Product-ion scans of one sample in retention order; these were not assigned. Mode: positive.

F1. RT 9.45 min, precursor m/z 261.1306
**Strong** 261.1311
**Medium** 180.0858
**Weak** 146.0977 206.0823 217.0742 219.0968 231.9012 259.2772

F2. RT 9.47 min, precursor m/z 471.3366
**Strong** 99.9865 109.0808 141.1715 153.0089 175.1463 251.0437 262.1090 271.2411 295.2154 303.1515 313.2005 337.6742 343.1870 408.2751 428.4022 455.2367 455.3287 469.2676

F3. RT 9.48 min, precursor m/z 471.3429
**Strong** 104.9917 131.0581 137.0101 153.0563 157.1014 163.1392 174.9930 223.1138 232.0898 239.2486 285.2616 311.2869 411.2005 456.3638 468.4083 469.2091 469.3030 469.3640

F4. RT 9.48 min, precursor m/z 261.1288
**Strong** 261.1307
**Medium** 180.0899 229.8840 247.0707 259.2841
**Weak** 132.0414 158.0827 167.0894 205.0742 205.1581 206.0882 216.1227 219.0959 235.0878 237.9065 245.0726 259.0755

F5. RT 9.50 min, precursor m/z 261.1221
**Strong** 132.0887 217.1502 231.9025 234.0783 235.0911 236.0968 236.8732 256.9558

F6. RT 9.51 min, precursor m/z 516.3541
**Strong** 103.0356 117.0907 160.0977 174.0802 190.8992 256.2627 257.2591 263.2572 266.1166 270.3169 275.1171 317.0564 355.0644 427.2546 471.8256 507.2496 513.5096 514.3279

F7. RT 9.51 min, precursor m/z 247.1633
**Strong** 124.0874
**Medium** 123.9093 124.0415 125.0910 128.0202 133.9738 148.0910 149.0101 156.0222 206.1285 206.8881 207.1455 232.1209
**Weak** 165.1146

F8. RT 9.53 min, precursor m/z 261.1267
**Strong** 261.1302
**Weak** 131.0886 156.8861 178.0637 206.0849 228.8900

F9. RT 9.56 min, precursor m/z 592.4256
**Strong** 589.3393 589.4169 589.9127 590.3920
**Medium** 171.0948 181.0369 189.0391 203.0570 269.7208 300.3151 309.3264 310.3083 327.3585 328.1868 573.3756 590.4283 590.4845 590.5811

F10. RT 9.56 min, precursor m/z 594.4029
**Strong** 592.4299 594.4024
**Medium** 87.0426 98.9843 117.0893 123.1166 227.1987 256.1244 310.3029 311.3128 354.2391 433.2961 434.2947 590.8738 591.3552 591.3945 592.2585 592.3875

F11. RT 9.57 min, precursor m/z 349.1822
**Strong** 349.1814
**Medium** 330.2478 347.1604 347.2029
**Weak** 123.0763 125.0920 151.0927 152.0760 227.1925 241.0613 291.1920 292.8560 317.7805 319.0870 324.2185 340.2188 347.1213

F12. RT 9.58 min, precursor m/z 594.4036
**Strong** 310.3094 594.4068
**Medium** 166.1317 183.9216 191.1804 213.1571 221.2352 241.1672 315.2034 351.2750 367.2686 533.9260 573.3603 591.3777 591.4656 591.5996 592.4215 592.8643

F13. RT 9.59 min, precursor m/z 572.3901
**Strong** 552.5266 569.3110 569.8771 570.3168 570.5562 572.3903
**Medium** 83.0859 93.0730 117.0892 227.1969 266.2795 389.2653 391.6761 553.5445 569.3951 569.4454 570.3810 570.4320

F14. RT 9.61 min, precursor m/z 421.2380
**Strong** 421.2338
**Medium** 80.9482 121.1034 146.9765 149.1317 207.1021 210.2404 377.3205 407.2932 419.2729
**Weak** 85.0962 108.0445 301.0610 302.9883 321.1429 322.1431 365.1695 406.3350

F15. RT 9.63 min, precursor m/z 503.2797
**Strong** 503.2835
**Medium** 102.1258 107.0884 121.0286 203.1037 249.1696 255.1710 294.0921 398.1183 425.1478 429.7800 457.2844 462.8873 464.9821 477.4003 500.4195 501.3369 501.4279

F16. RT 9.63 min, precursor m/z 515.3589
**Strong** 515.3562
**Medium** 194.1525 256.2665 258.8702 283.2607 385.1618 406.8489 407.2322 415.3208 426.7892 454.1261 471.3338 491.3180 493.9947 512.3785 512.5004 513.5023 513.8073

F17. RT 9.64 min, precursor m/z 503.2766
**Strong** 457.2738 503.2814
**Medium** 109.0993 156.9851 171.0376 193.0346 233.1687 247.1311 271.1771 338.1881 339.2230 399.2329 458.2864 500.2426 501.2524 501.3006 501.3336 501.3772

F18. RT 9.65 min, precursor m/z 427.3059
**Strong** 165.0917 427.3024
**Medium** 135.0816 179.1846 184.8831 191.1113 193.0430 219.1325 220.1435 221.1478 242.2724 281.1377 299.1546 317.2478 343.1347 411.3201 425.1356 425.3615

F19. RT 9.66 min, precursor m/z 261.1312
**Strong** 261.1293
**Weak** 90.9782 105.0478 133.0700 138.0987 177.0901 190.0679 206.0789 216.0689 217.0699 257.1373

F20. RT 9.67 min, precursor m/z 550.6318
**Strong** 550.6299
**Medium** 298.3512
**Weak** 116.0698 167.1379 174.0681 250.2487 252.1482 296.3290 297.1296 299.3549 309.3022 437.3909 459.3176 530.3205 547.4064 547.8541 548.0457 548.3541

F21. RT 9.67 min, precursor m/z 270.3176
**Strong** 270.3167
**Medium** 85.0971 206.1942 224.9041 244.0422 263.9975 267.8712

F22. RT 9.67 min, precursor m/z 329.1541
**Strong** 329.1589
**Medium** 98.9872 109.0994 111.1161 115.0751 183.1176 219.0668 219.2080 248.8613 276.2367 300.8399 303.8665 327.1914 327.2188 327.2693 327.3144

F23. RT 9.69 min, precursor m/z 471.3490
**Strong** 83.0829 154.1690 252.2041 283.0795 306.1542 311.3090 321.1565 324.1651 387.9930 389.4267 408.2433 409.1834 423.3620 452.8322 468.2268 468.3874 469.1757 469.3128

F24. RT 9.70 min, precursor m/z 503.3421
**Strong** 227.2062 457.2701 501.3423 503.3443
**Medium** 119.0859 189.0419 207.0591 236.1079 243.0925 251.0818 264.2715 266.1100 293.0450 339.2217 339.2833 419.0167 500.3758 501.5025

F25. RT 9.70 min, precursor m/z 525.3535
**Strong** 522.5861 523.4313 523.5986 525.3492
**Medium** 170.1056 190.8966 199.0898 233.0738 277.0946 303.3053 309.1836 347.1846 393.2638 480.3675 522.3376 523.2505 523.3276 523.6562

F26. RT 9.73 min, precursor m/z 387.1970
**Strong** 387.1962
**Medium** 116.0725 151.9547 177.1138 269.2961 283.1510 322.9865 324.3209 338.2014 339.2253 339.3441 341.1983 344.3239 347.7423 353.3245 371.2285 385.2600 385.2870

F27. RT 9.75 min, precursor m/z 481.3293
**Strong** 481.3252
**Medium** 98.9830 167.1444 197.0710 227.2046 239.1236 277.0966 287.1657 295.0722 311.1481 332.2222 334.9525 339.1862 341.2368 376.2348 462.8743 479.2646 479.3166

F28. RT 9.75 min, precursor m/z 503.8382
**Strong** 109.1026 110.0623 251.0786 302.2076 393.2896 399.2408 400.2572 439.8449 457.2818 478.0001 501.3417 501.3795 502.2993 503.8359
**Medium** 168.0772 290.1212 392.1818 429.2760

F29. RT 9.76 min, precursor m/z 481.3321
**Strong** 479.3182 481.3328
**Medium** 85.0424 95.0820 117.0956 152.0580 208.0560 227.1026 233.0658 255.2525 257.1604 321.1176 377.1625 445.2414 450.0592 479.1488 479.2481 479.4522

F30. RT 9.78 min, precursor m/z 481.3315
**Strong** 148.9343 149.0958 207.0505 411.0070 437.2959 479.2833 479.3306
**Medium** 174.0723 202.0896 215.0566 258.1665 283.2561 303.1822 311.1296 315.2000 345.2238 357.2709 475.8517

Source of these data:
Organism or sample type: Homo sapiens
MS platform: maXis impact HD
This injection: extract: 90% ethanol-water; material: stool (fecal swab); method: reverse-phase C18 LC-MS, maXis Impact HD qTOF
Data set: American Gut Phase 1 - Metabolomics
Accession: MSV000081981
